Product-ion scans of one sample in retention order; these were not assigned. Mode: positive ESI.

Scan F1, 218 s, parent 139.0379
74.931 364, 80.950 141, 88.952 225, 89.018 100, 94.030 103, 95.037 95, 96.988 140, 120.955 458, 121.039 999, 122.083 106

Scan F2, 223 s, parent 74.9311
74.931 999, 74.976 12, 75.002 140, 75.028 30, 75.045 114, 75.079 54, 75.174 12, 75.399 11

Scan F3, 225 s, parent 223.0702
69.072 138, 80.973 84, 83.008 186, 84.961 241, 88.965 602, 94.973 74, 101.019 324, 113.020 49, 119.014 160, 128.985 96
145.026 999, 149.002 66, 152.905 173, 163.037 757, 164.972 75, 167.009 118, 169.086 62, 186.832 53, 187.089 289, 191.046 148

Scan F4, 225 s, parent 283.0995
56.964 77, 74.060 68, 86.975 100, 104.943 105, 114.054 46, 115.007 55, 125.028 48, 131.030 53, 143.038 399, 145.028 73
161.007 140, 163.038 320, 179.016 999, 186.989 70, 187.091 84, 200.897 57, 201.078 41, 214.863 74, 223.072 113

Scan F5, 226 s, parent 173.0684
68.982 668, 69.070 144, 86.994 261, 98.993 999, 124.965 178, 134.942 40, 136.934 119, 137.043 66, 140.952 86, 154.976 74
155.056 55

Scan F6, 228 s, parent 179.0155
56.964 999, 74.932 791, 84.959 262, 86.972 351, 87.942 199, 90.962 300, 93.012 530, 93.050 227, 101.959 146, 103.014 207
104.941 694, 115.004 152, 118.985 258, 123.009 138, 131.015 300, 132.079 396, 143.039 761, 146.025 249, 147.039 239, 160.942 287
160.979 147, 161.108 175

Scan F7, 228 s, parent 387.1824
137.041 69, 143.038 154, 179.015 768, 194.860 65, 201.080 120, 247.121 258, 254.951 62, 255.069 55, 261.993 65, 275.101 93
276.917 73, 281.018 85, 282.968 125, 283.097 999, 284.096 74, 290.973 85, 294.834 67, 300.849 84, 314.985 54, 334.902 117
350.823 77, 383.396 56

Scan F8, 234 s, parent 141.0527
80.918 19, 82.945 145, 98.952 23, 106.931 41, 108.954 245, 109.026 33, 110.944 67, 121.044 43, 122.931 26, 123.005 215
124.114 37, 136.926 42, 141.053 999

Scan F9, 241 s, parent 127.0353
68.980 81, 76.928 133, 79.015 129, 95.007 255, 98.935 57, 107.008 22, 108.952 401, 109.025 502, 110.946 222, 127.034 999

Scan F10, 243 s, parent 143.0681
56.964 707, 59.007 663, 66.933 130, 74.931 999, 83.007 675, 92.948 302, 96.999 147, 100.035 203, 112.923 650, 136.938 49

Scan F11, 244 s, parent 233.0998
76.927 79, 80.056 74, 82.945 52, 83.023 83, 112.051 62, 116.072 94, 124.990 119, 136.931 201, 140.914 105, 157.968 82
163.963 80, 173.063 52, 176.037 143, 182.938 40, 194.883 63, 196.889 119, 215.091 999, 233.100 701

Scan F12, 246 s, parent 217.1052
80.949 59, 164.918 88, 164.977 7, 166.957 23, 175.992 13, 184.829 66, 184.869 28, 184.885 80, 184.911 91, 184.936 55
189.888 54, 198.973 46, 202.842 50, 217.104 999

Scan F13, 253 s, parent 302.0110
67.979 50, 77.035 46, 118.917 156, 136.932 999, 153.959 81, 170.058 53, 204.037 380, 228.931 85, 234.933 88, 252.904 43
255.850 42, 256.989 308, 257.015 94, 283.997 136, 302.011 359

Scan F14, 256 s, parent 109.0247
76.928 304, 76.995 104, 79.014 267, 90.979 400, 109.025 999

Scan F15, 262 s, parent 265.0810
93.043 791, 122.071 464, 127.042 421, 128.990 532, 136.073 481, 139.050 286, 144.052 414, 146.960 158, 149.015 202, 156.949 304
156.965 133, 158.966 135, 170.994 176, 178.927 563, 180.891 408, 196.871 367, 196.900 135, 210.859 472, 214.944 230, 220.166 349
248.027 411, 265.084 999

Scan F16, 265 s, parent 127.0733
56.992 146, 62.948 91, 64.996 80, 70.981 279, 74.929 150, 75.002 239, 76.928 675, 76.998 999, 79.014 470, 82.064 73
84.960 324, 92.992 167, 95.009 222, 108.944 53, 109.028 113, 117.932 91, 118.920 118

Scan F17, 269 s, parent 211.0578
80.947 561, 82.946 355, 84.961 999, 122.976 795, 123.017 72, 139.050 67, 146.957 266, 178.882 639, 180.141 291, 192.937 512
211.054 97

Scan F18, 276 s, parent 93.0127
60.951 92, 62.987 35, 75.001 184, 76.970 80, 84.959 9, 90.996 66, 93.013 999

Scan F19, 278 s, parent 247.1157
98.978 74, 99.029 41, 136.931 228, 140.917 146, 155.880 148, 167.106 63, 171.988 68, 172.934 57, 183.126 41, 183.872 154
192.903 65, 198.957 103, 200.904 49, 204.103 58, 208.938 74, 210.853 119, 210.904 49, 210.997 125, 214.913 44, 215.090 999
228.937 48, 247.114 290

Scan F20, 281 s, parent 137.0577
56.963 48, 78.986 70, 88.997 79, 96.988 55, 118.921 999, 119.011 101

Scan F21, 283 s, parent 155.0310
56.966 69, 64.999 59, 69.981 90, 75.002 115, 76.999 131, 90.905 149, 90.980 100, 92.951 73, 92.992 82, 95.008 999
105.002 61, 106.959 41, 106.996 47, 118.920 199, 118.933 83, 122.931 55, 134.939 64, 136.931 556, 136.975 92

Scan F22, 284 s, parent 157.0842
80.971 147, 92.898 230, 92.978 132, 102.944 259, 106.958 35, 119.005 67, 120.956 602, 120.979 56, 121.003 181, 124.924 454
132.162 45, 138.910 423, 157.084 999

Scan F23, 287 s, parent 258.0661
82.048 390, 84.960 480, 89.083 91, 91.052 726, 112.956 234, 128.001 759, 129.098 374, 136.931 347, 137.080 96, 150.870 590
153.111 159, 154.085 161, 158.014 244, 165.056 533, 186.047 131, 205.094 135, 206.866 423, 210.047 648, 221.959 372, 240.052 398
240.154 73, 258.065 999

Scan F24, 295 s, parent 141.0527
76.929 11, 80.948 20, 94.946 32, 103.007 113, 108.955 235, 109.024 151, 110.942 89, 112.989 50, 122.928 28, 123.000 85
124.959 85, 124.979 13, 141.053 999

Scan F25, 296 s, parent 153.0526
61.027 225, 79.061 218, 80.051 165, 88.953 999, 90.994 871, 91.945 375, 99.031 374, 103.009 433, 104.956 455, 105.009 166
106.983 178, 120.952 663, 121.005 244, 122.967 381, 130.950 848

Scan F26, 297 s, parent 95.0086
56.990 113, 62.980 65, 64.996 71, 75.002 127, 76.929 37, 77.006 18, 84.960 52, 92.992 156, 95.008 999

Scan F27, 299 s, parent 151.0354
70.981 132, 83.008 450, 84.959 165, 86.963 203, 88.949 265, 103.014 999, 116.929 110, 119.007 122, 133.025 417

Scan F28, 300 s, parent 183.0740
75.024 39, 76.930 83, 84.959 21, 133.025 40, 136.931 310, 139.064 28, 140.066 114, 151.036 47, 154.901 28, 164.970 39
165.049 132, 183.075 999

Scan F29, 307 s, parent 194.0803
60.081 233, 84.960 10, 116.986 70, 129.966 81, 135.042 51, 175.933 14, 194.079 999

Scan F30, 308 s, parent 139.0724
59.012 48, 62.937 89, 63.003 122, 68.999 111, 74.931 999, 76.927 71, 77.018 155, 88.948 51, 89.017 45, 90.992 47
92.992 59, 102.942 161, 106.946 79, 108.968 53, 118.920 151, 120.922 65, 120.952 189, 121.004 90, 121.038 464, 134.941 52

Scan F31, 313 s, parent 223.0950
84.960 999, 112.971 200, 125.022 166, 128.966 322, 130.889 152, 133.044 231, 158.926 275, 158.962 344, 159.941 109, 162.918 410
172.941 297, 172.954 216, 173.056 273, 175.026 146, 176.879 227, 178.087 105, 180.881 127, 190.942 210, 204.900 212, 204.983 301
205.093 135, 223.095 652

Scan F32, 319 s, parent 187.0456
61.002 98, 68.983 999, 80.946 67, 86.992 96, 98.980 46, 109.065 82, 110.993 59, 118.920 142, 119.007 42, 124.967 134
124.999 79, 125.044 51, 127.075 55, 136.931 876, 138.980 101, 140.924 50, 140.980 45, 143.015 72, 154.973 64, 163.957 62
169.033 62, 176.911 58

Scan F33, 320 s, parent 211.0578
60.951 34, 80.950 41, 81.000 63, 118.984 24, 129.020 16, 166.910 35, 169.919 88, 175.013 113, 178.880 109, 178.913 39
178.959 19, 178.989 62, 179.020 14, 180.952 78, 182.910 35, 192.896 42, 192.937 30, 192.973 103, 192.996 203, 193.043 130
201.893 33, 211.059 999

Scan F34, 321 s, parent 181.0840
76.927 71, 84.960 999, 95.049 108, 116.930 174, 116.970 50, 123.041 362, 130.987 44, 133.004 71, 134.944 142, 134.963 87
148.985 59, 149.081 80, 162.939 124, 181.085 99

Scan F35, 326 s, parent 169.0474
56.964 137, 68.981 78, 80.991 53, 83.086 102, 90.949 361, 95.009 130, 108.971 206, 108.980 193, 118.920 810, 119.005 211
122.928 72, 122.953 136, 136.930 999, 136.975 153, 137.020 45, 140.910 89, 151.007 298

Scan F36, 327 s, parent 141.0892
56.963 148, 58.954 377, 58.968 406, 58.989 51, 60.956 102, 68.982 180, 70.978 70, 76.928 999, 76.997 70, 78.983 137
90.981 94, 95.008 121, 96.930 99, 99.077 162, 108.927 96, 108.952 216, 112.972 138, 120.952 99, 122.947 137, 134.941 209

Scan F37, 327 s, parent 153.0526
81.000 109, 88.952 702, 89.954 101, 90.994 999, 91.022 72, 91.044 49, 93.008 119, 104.955 186, 105.009 882, 116.931 665
116.975 272, 120.953 567, 121.005 353, 122.968 164, 123.009 197, 135.054 281, 135.078 45, 136.936 692, 136.995 56

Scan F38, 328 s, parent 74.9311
74.931 999, 74.971 74, 75.001 136, 75.024 64, 75.045 224, 75.081 19, 75.259 26

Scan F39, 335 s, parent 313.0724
100.991 45, 145.016 97, 189.043 218, 233.071 702, 259.084 41, 277.097 999

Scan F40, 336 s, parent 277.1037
56.961 89, 74.928 88, 82.947 95, 84.959 221, 95.014 98, 96.920 153, 100.990 563, 124.992 119, 127.008 319, 145.018 555
145.105 111, 155.036 91, 159.022 93, 169.016 157, 187.027 134, 187.093 79, 189.044 999, 197.009 139, 199.859 189, 228.903 124
233.069 939, 260.118 122

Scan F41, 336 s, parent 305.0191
124.989 41, 150.971 349, 152.949 61, 155.004 78, 168.980 53, 169.016 366, 171.030 78, 173.017 73, 197.013 752, 198.993 104
215.020 126, 261.129 99, 287.130 999

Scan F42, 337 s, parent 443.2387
89.066 173, 97.022 50, 133.087 148, 146.060 151, 162.057 96, 174.085 84, 180.882 48, 188.070 999, 205.096 398, 214.915 52
238.912 133, 239.146 261, 277.981 44, 312.017 45, 333.940 54, 336.736 45, 351.016 54, 357.844 96, 361.047 100, 364.935 92
388.827 111, 393.818 118

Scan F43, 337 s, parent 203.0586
56.965 228, 68.999 297, 84.959 557, 99.029 233, 111.007 149, 115.005 122, 120.951 105, 122.974 249, 128.987 131, 134.940 85
136.982 220, 138.963 360, 139.004 182, 141.022 235, 152.979 999, 154.948 99, 157.023 86, 157.050 129, 160.108 95, 164.968 77
166.996 226, 170.989 236

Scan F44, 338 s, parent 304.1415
205.233 7, 215.021 36, 238.972 8, 239.110 10, 239.228 10, 253.933 32, 258.127 15, 259.009 116, 259.043 33, 266.996 24
268.012 52, 271.923 37, 276.885 14, 280.949 40, 285.949 14, 285.985 8, 286.051 18, 286.888 31, 286.929 51, 295.819 33
296.847 11, 304.142 999

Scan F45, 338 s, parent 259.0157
56.963 408, 57.071 335, 84.959 578, 84.995 611, 86.096 883, 112.989 412, 122.976 845, 124.951 594, 124.992 654, 139.958 999
144.961 539, 152.946 412, 153.027 526, 154.969 519, 159.925 330, 169.017 824, 174.880 711, 176.874 419, 194.865 807, 197.006 720
227.086 691, 240.920 329

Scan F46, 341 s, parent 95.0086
60.987 47, 64.997 51, 75.004 166, 76.927 49, 77.096 14, 92.993 92, 95.008 999

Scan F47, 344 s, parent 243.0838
58.065 421, 84.959 812, 98.987 351, 128.927 393, 137.056 758, 137.097 35, 162.899 53, 166.918 549, 171.022 645, 188.970 196
196.915 208, 197.083 283, 206.957 85, 210.913 243, 224.936 303, 243.082 999

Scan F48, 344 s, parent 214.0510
55.933 115, 80.045 634, 84.961 973, 118.918 271, 120.076 78, 125.022 308, 135.943 239, 136.930 405, 140.915 999, 145.991 90
149.066 120, 151.923 627, 154.905 281, 159.970 558, 163.977 337, 168.921 510, 174.874 70, 177.897 594, 180.950 128, 185.923 490
214.049 519

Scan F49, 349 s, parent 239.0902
73.897 11, 177.087 23, 179.014 61, 188.910 63, 202.964 26, 206.890 83, 206.920 70, 206.938 43, 207.027 38, 207.929 6
209.125 24, 217.938 29, 220.884 45, 220.962 20, 222.906 58, 222.982 23, 239.088 999

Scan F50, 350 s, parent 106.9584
56.964 57, 59.007 570, 70.980 67, 74.931 999, 75.002 793, 77.018 472, 84.960 67, 88.956 149, 89.018 279, 93.013 61

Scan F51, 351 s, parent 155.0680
58.955 134, 73.064 71, 74.931 68, 75.000 193, 76.998 270, 83.984 163, 84.956 50, 90.903 291, 90.978 243, 92.995 176
95.008 999, 101.949 90, 106.951 54, 111.003 67, 118.923 117, 122.931 209, 123.003 357, 127.074 130, 136.930 150, 137.003 78

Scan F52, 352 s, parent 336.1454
81.031 19, 160.989 221, 171.085 25, 176.162 62, 198.146 400, 246.908 20, 262.872 19, 336.146 999

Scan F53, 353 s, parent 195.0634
56.964 158, 84.960 999, 118.946 314, 119.008 430, 134.904 81, 134.995 70, 144.937 41, 147.020 551, 148.964 85, 149.907 117
150.960 307, 176.964 152, 195.066 480

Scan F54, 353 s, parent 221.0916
57.067 585, 69.070 286, 84.959 454, 100.110 777, 119.055 583, 122.912 572, 128.988 697, 140.937 436, 140.984 999, 141.015 117
141.039 56, 153.000 336, 159.006 98, 188.880 460, 202.902 140, 202.969 482, 203.005 50

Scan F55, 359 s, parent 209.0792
84.957 514, 112.987 351, 130.980 899, 134.941 430, 148.964 125, 150.064 272, 170.931 257, 176.953 685, 178.084 999, 178.132 41
178.156 49, 203.995 161, 209.079 829

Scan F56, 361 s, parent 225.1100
75.042 212, 84.960 499, 85.963 102, 121.063 88, 130.103 386, 134.944 81, 136.933 79, 139.053 213, 141.998 205, 146.956 62
160.937 147, 160.963 225, 170.921 126, 176.906 121, 176.953 221, 180.918 89, 184.063 215, 188.944 116, 192.940 999, 194.966 142
195.100 217, 225.107 994

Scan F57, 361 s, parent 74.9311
58.958 22, 65.976 59, 65.995 8, 74.931 999

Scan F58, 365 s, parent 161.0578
68.984 76, 85.059 20, 85.084 10, 104.941 86, 114.970 147, 114.988 140, 115.011 8, 125.086 52, 128.954 14, 129.002 176
129.158 24, 142.983 118, 143.189 8, 161.057 999

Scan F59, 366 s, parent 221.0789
69.068 262, 79.983 58, 84.959 769, 88.020 237, 90.979 150, 91.979 319, 115.007 118, 136.921 252, 136.936 166, 149.129 176
152.977 248, 153.016 74, 155.064 258, 170.876 117, 170.944 35, 188.913 88, 202.913 279, 202.944 288, 221.081 999

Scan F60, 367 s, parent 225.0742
84.958 202, 102.127 255, 105.074 155, 145.029 105, 150.994 183, 153.893 211, 154.965 79, 161.024 71, 161.103 134, 163.073 184
174.904 206, 178.950 118, 192.937 999, 225.077 447

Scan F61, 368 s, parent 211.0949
58.066 160, 69.068 202, 84.959 999, 86.974 505, 97.067 364, 102.950 134, 109.100 104, 123.052 181, 132.000 409, 133.098 168
134.909 123, 146.957 307, 161.024 276, 162.979 161, 164.975 149, 165.075 118, 170.905 441, 178.881 159, 178.960 194, 179.045 250
179.954 231, 192.941 168

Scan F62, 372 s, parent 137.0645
79.010 74, 79.053 47, 86.964 67, 88.998 262, 90.956 104, 118.920 999, 119.009 247

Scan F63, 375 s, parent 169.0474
74.929 97, 118.919 317, 118.976 71, 119.010 267, 124.957 104, 136.933 999, 150.945 128, 159.032 59

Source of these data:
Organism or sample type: Mus musculus
MS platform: 6545 Q-TOF LC/MS
Health: healthy
Treatment: untreated
Extract: chloroform-methanol-water (1:3:1)
Latitude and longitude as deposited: 40.00 N, 83.02 W
Material: bronchoalveolar lavage fluid
Study: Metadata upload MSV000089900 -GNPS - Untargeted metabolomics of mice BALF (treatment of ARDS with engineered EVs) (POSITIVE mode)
